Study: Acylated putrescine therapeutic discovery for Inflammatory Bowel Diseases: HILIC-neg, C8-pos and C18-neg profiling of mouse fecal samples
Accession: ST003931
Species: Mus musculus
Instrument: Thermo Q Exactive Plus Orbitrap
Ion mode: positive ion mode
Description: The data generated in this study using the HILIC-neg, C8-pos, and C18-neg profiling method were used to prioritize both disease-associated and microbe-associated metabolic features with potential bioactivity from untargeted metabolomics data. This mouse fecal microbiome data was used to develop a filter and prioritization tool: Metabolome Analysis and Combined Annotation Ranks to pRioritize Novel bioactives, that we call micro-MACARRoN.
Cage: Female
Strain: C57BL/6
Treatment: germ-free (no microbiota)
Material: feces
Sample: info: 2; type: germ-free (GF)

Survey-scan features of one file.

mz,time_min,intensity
328.079,0.59,6.8e5
255.134,0.59,6.5e5
258.156,0.59,5.9e5
851.264,0.59,5.1e5
301.151,0.59,5.0e5
287.117,0.59,4.5e5
224.113,0.59,4.4e5
474.158,0.59,4.3e5
288.106,0.59,3.7e5
507.130,0.59,3.5e5
314.121,0.59,3.3e5
243.095,0.59,2.7e5
381.080,0.59,1.3e6
236.149,0.59,1.3e6
228.146,0.59,1.0e6
222.020,0.59,9.9e5
846.309,0.59,8.3e5
255.108,0.59,6.4e5
356.218,0.59,6.0e5
308.134,0.59,4.1e5
282.049,0.59,4.0e5
710.215,0.59,3.5e5
367.121,0.59,2.7e5
229.130,0.59,2.4e5
370.198,0.59,2.3e5
505.177,0.60,1.3e6
417.161,0.60,1.1e6
509.148,0.60,6.8e5
227.079,0.60,6.0e5
487.166,0.60,5.6e5
622.199,0.60,5.2e5
460.146,0.60,5.0e5
266.124,0.60,4.9e5
497.148,0.60,4.7e5
307.101,0.60,3.9e5
313.137,0.60,3.8e5
337.110,0.60,3.6e5
548.162,0.60,3.5e5
246.134,0.60,3.4e5
520.175,0.60,3.2e5
682.228,0.60,3.1e5
242.102,0.60,2.7e5
406.132,0.60,2.4e5
389.192,0.60,1.0e6
437.127,0.60,8.2e5
335.095,0.60,6.2e5
504.179,0.60,5.3e5
666.232,0.60,5.0e5
267.109,0.60,4.8e5
289.092,0.60,4.5e5
363.069,0.60,4.4e5
624.235,0.60,3.7e5
258.131,0.60,3.2e5
592.197,0.60,3.1e5
436.241,0.60,2.8e5
585.118,0.60,2.3e5
432.159,0.60,2.2e5
305.135,0.61,9.0e5
492.193,0.61,3.3e5
446.152,0.61,3.2e5
299.128,0.61,2.5e5
244.093,0.61,2.5e5
432.172,0.61,2.5e5
282.095,0.61,2.3e5
594.224,0.61,2.3e5
234.098,0.61,2.3e5
264.144,0.61,9.9e5
353.171,0.61,3.2e5
235.119,0.61,1.3e6
342.140,0.61,1.3e6
244.079,0.61,7.6e5
354.203,0.61,5.6e5
620.240,0.61,5.1e5
239.139,0.61,4.5e5
330.155,0.61,4.2e5
253.155,0.61,3.6e5
290.124,0.61,3.5e5
655.335,0.61,3.3e5
569.170,0.61,2.9e5
371.182,0.61,2.9e5
425.177,0.61,2.9e5
271.165,0.61,2.4e5
257.150,0.61,2.2e5
267.134,0.62,1.3e6
305.085,0.62,1.2e6
289.140,0.62,1.2e6
280.091,0.62,9.8e5
354.155,0.62,8.3e5
291.134,0.62,7.9e5
274.092,0.62,6.9e5
269.150,0.62,6.9e5
271.140,0.62,6.5e5
333.145,0.62,5.6e5
368.218,0.62,5.4e5
511.292,0.62,5.2e5
281.186,0.62,4.7e5
299.160,0.62,4.4e5
273.145,0.62,4.3e5
284.197,0.62,4.2e5
303.119,0.62,3.8e5
313.176,0.62,3.7e5
259.129,0.62,3.7e5
396.214,0.62,3.7e5
327.096,0.62,3.5e5
393.169,0.62,3.4e5
283.166,0.62,3.3e5
375.213,0.62,3.2e5
251.139,0.62,3.1e5
300.129,0.62,3.0e5
312.144,0.62,3.0e5
347.160,0.62,2.8e5
359.182,0.62,2.8e5
407.117,0.62,2.8e5
241.082,0.62,2.8e5
257.101,0.62,2.4e5
238.108,0.62,2.4e5
247.079,0.62,2.3e5
309.106,0.62,2.2e5
539.324,0.62,1.0e6
256.177,0.62,8.8e5
300.144,0.62,5.3e5
266.187,0.62,4.7e5
264.096,0.62,4.0e5
293.112,0.62,3.7e5
371.164,0.62,2.3e5
460.221,0.63,6.9e5
226.155,0.63,6.6e5
342.155,0.63,3.8e5
320.097,0.63,3.3e5
538.213,0.63,2.5e5
343.187,0.63,2.3e5
320.172,0.63,5.1e5
284.099,0.63,4.2e5
294.182,0.63,3.5e5
287.143,0.63,3.2e5
231.098,0.63,3.0e5
304.166,0.63,2.9e5
272.113,0.64,2.6e5
275.075,0.64,4.4e5
259.079,0.64,4.0e5
267.059,0.64,2.7e5
281.112,0.65,5.1e5
271.123,0.65,1.0e6
252.084,0.65,5.1e5
268.118,0.65,4.9e5
287.074,0.65,2.4e5
295.127,0.66,9.7e5
281.150,0.66,9.2e5
234.085,0.66,2.9e5
291.070,0.66,2.8e5
334.093,0.66,2.7e5
497.186,0.66,2.4e5
285.127,0.66,2.3e5
286.069,0.66,4.0e5
267.078,0.66,3.7e5
423.148,0.67,6.2e5
248.101,0.67,4.9e5
245.095,0.67,4.3e5
226.119,0.67,2.8e5
355.161,0.67,1.1e6
265.080,0.67,9.5e5
319.129,0.67,5.2e5
407.154,0.67,2.9e5
261.095,0.67,2.9e5
418.193,0.67,2.6e5
230.103,0.68,1.3e6
377.144,0.68,2.4e5
285.156,0.68,2.4e5
584.358,0.68,2.6e5
326.208,0.69,6.5e5
320.197,0.69,5.7e5
239.149,0.69,4.6e5
636.271,0.69,4.3e5
380.218,0.69,4.2e5
446.228,0.69,2.9e5
271.129,0.69,2.9e5
346.138,0.69,2.3e5
265.155,0.69,1.3e6
236.092,0.69,8.8e5
352.224,0.69,6.9e5
323.161,0.69,5.7e5
454.234,0.69,5.1e5
307.166,0.69,5.0e5
275.139,0.69,4.7e5
344.228,0.69,4.7e5
343.162,0.69,4.6e5
414.202,0.69,4.3e5
364.187,0.69,4.2e5
425.204,0.69,4.1e5
296.161,0.69,4.1e5
304.177,0.69,4.0e5
294.101,0.69,3.8e5
419.192,0.69,3.6e5
338.171,0.69,3.6e5
264.217,0.69,3.6e5
360.192,0.69,3.5e5
235.144,0.69,3.3e5
260.129,0.69,3.3e5
396.193,0.69,3.2e5
286.176,0.69,3.1e5
312.131,0.69,3.0e5
518.318,0.69,3.0e5
402.235,0.69,3.0e5
279.171,0.69,2.9e5
318.166,0.69,2.9e5
283.175,0.69,2.7e5
272.125,0.69,2.7e5
307.140,0.69,2.7e5
270.134,0.69,2.7e5
391.186,0.69,2.7e5
400.185,0.69,2.7e5
522.164,0.69,2.7e5
317.114,0.69,2.6e5
233.114,0.69,2.5e5
341.208,0.69,2.3e5
421.245,0.69,2.2e5
229.119,0.69,1.4e6
518.262,0.69,1.0e6
359.164,0.69,9.3e5
260.222,0.69,9.1e5
565.157,0.69,8.6e5
465.189,0.69,8.3e5
324.192,0.69,8.3e5
303.134,0.69,8.3e5
449.157,0.69,8.0e5
476.308,0.69,7.8e5
321.218,0.69,7.8e5
330.166,0.69,7.4e5
286.140,0.69,7.1e5
358.143,0.69,6.8e5
432.281,0.69,6.6e5
388.255,0.69,6.5e5
361.172,0.69,6.3e5
279.134,0.69,6.2e5
311.161,0.69,6.0e5
357.181,0.69,5.9e5
336.192,0.69,5.6e5
237.124,0.69,5.5e5
391.208,0.69,5.5e5
298.140,0.69,5.0e5
334.213,0.69,5.0e5
332.197,0.69,4.8e5
335.161,0.69,4.6e5
452.215,0.69,4.5e5
608.386,0.69,4.4e5
399.261,0.69,4.1e5
358.198,0.69,4.0e5
559.157,0.69,3.9e5
394.198,0.69,3.4e5
538.284,0.69,3.2e5
652.412,0.69,3.2e5
242.187,0.69,3.2e5
328.140,0.69,3.2e5
562.344,0.69,3.1e5
606.370,0.69,3.1e5
372.168,0.69,3.1e5
335.172,0.69,3.0e5
880.386,0.69,3.0e5
365.192,0.69,3.0e5
325.140,0.69,2.9e5
300.202,0.69,2.9e5
285.145,0.69,2.9e5
414.170,0.69,2.9e5
374.208,0.69,2.8e5
283.108,0.69,2.8e5
339.192,0.69,2.7e5
512.237,0.69,2.7e5
305.149,0.69,2.6e5
267.171,0.69,2.6e5
305.161,0.69,2.6e5
369.119,0.69,2.6e5
304.187,0.69,2.5e5
265.191,0.69,2.5e5
291.171,0.69,2.4e5
352.198,0.69,2.4e5
283.129,0.69,2.4e5
404.218,0.69,2.4e5
341.191,0.69,2.4e5
265.118,0.69,2.3e5
348.177,0.69,2.3e5
406.198,0.69,2.3e5
505.280,0.70,1.2e6
274.238,0.70,1.1e6
516.300,0.70,1.1e6
539.324,0.70,1.0e6
488.253,0.70,9.6e5
611.268,0.70,9.6e5
294.155,0.70,9.5e5
430.211,0.70,9.2e5
449.201,0.70,8.9e5
306.264,0.70,8.7e5
367.151,0.70,8.5e5
391.159,0.70,7.9e5
560.329,0.70,7.8e5
324.156,0.70,7.7e5
326.171,0.70,7.5e5
362.208,0.70,7.4e5
246.170,0.70,7.2e5
375.192,0.70,7.1e5
350.208,0.70,7.1e5
269.132,0.70,6.6e5
520.334,0.70,6.6e5
477.271,0.70,6.3e5
564.360,0.70,6.1e5
338.208,0.70,5.9e5
410.175,0.70,5.8e5
395.203,0.70,5.8e5
304.151,0.70,5.7e5
532.296,0.70,5.4e5
276.144,0.70,5.2e5
261.090,0.70,5.1e5
550.296,0.70,5.1e5
288.254,0.70,5.0e5
448.154,0.70,4.9e5
585.313,0.70,4.9e5
322.177,0.70,4.8e5
462.269,0.70,4.6e5
244.118,0.70,4.6e5
267.114,0.70,4.4e5
617.235,0.70,4.4e5
308.161,0.70,4.3e5
344.198,0.70,4.3e5
300.156,0.70,4.2e5
263.139,0.70,4.1e5
377.192,0.70,4.1e5
352.187,0.70,3.8e5
444.281,0.70,3.7e5
337.176,0.70,3.6e5
293.150,0.70,3.6e5
373.175,0.70,3.5e5
334.177,0.70,3.4e5
618.239,0.70,3.4e5
400.223,0.70,3.4e5
529.297,0.70,3.4e5
349.176,0.70,3.3e5
430.266,0.70,3.3e5
251.176,0.70,3.3e5
306.182,0.70,3.2e5
309.145,0.70,3.2e5
423.200,0.70,3.1e5
357.214,0.70,3.1e5
371.195,0.70,3.1e5
417.187,0.70,3.1e5
496.274,0.70,3.0e5
341.172,0.70,3.0e5
369.178,0.70,3.0e5
474.292,0.70,3.0e5
309.182,0.70,3.0e5
376.224,0.70,2.9e5
339.155,0.70,2.9e5
530.298,0.70,2.9e5
361.209,0.70,2.9e5
488.307,0.70,2.8e5
383.193,0.70,2.8e5
425.192,0.70,2.8e5
378.213,0.70,2.8e5
370.114,0.70,2.8e5
605.319,0.70,2.7e5
546.294,0.70,2.7e5
263.103,0.70,2.7e5
321.182,0.70,2.7e5
351.176,0.70,2.7e5
293.186,0.70,2.6e5
346.187,0.70,2.6e5
348.192,0.70,2.6e5
467.251,0.70,2.6e5
280.166,0.70,2.6e5
249.160,0.70,2.5e5
226.192,0.70,2.5e5
416.218,0.70,2.4e5
331.129,0.70,2.4e5
355.187,0.70,2.4e5
242.150,0.70,2.4e5
320.161,0.70,2.3e5
297.145,0.70,1.1e6
498.289,0.70,1.1e6
292.249,0.70,1.1e6
310.177,0.70,1.0e6
247.129,0.70,7.9e5
290.160,0.70,6.8e5
507.242,0.70,6.7e5
435.236,0.70,6.4e5
339.108,0.70,6.2e5
622.318,0.70,6.0e5
426.169,0.70,5.4e5
319.202,0.70,5.2e5
350.172,0.70,5.2e5
444.245,0.70,4.9e5
597.289,0.70,4.6e5
502.323,0.70,4.6e5
437.240,0.70,4.1e5
344.182,0.70,3.9e5
519.283,0.70,3.7e5
377.171,0.70,3.7e5
381.181,0.70,3.6e5
326.161,0.70,3.6e5
380.182,0.70,3.3e5
316.151,0.70,3.3e5
362.170,0.70,3.2e5
425.240,0.70,3.2e5
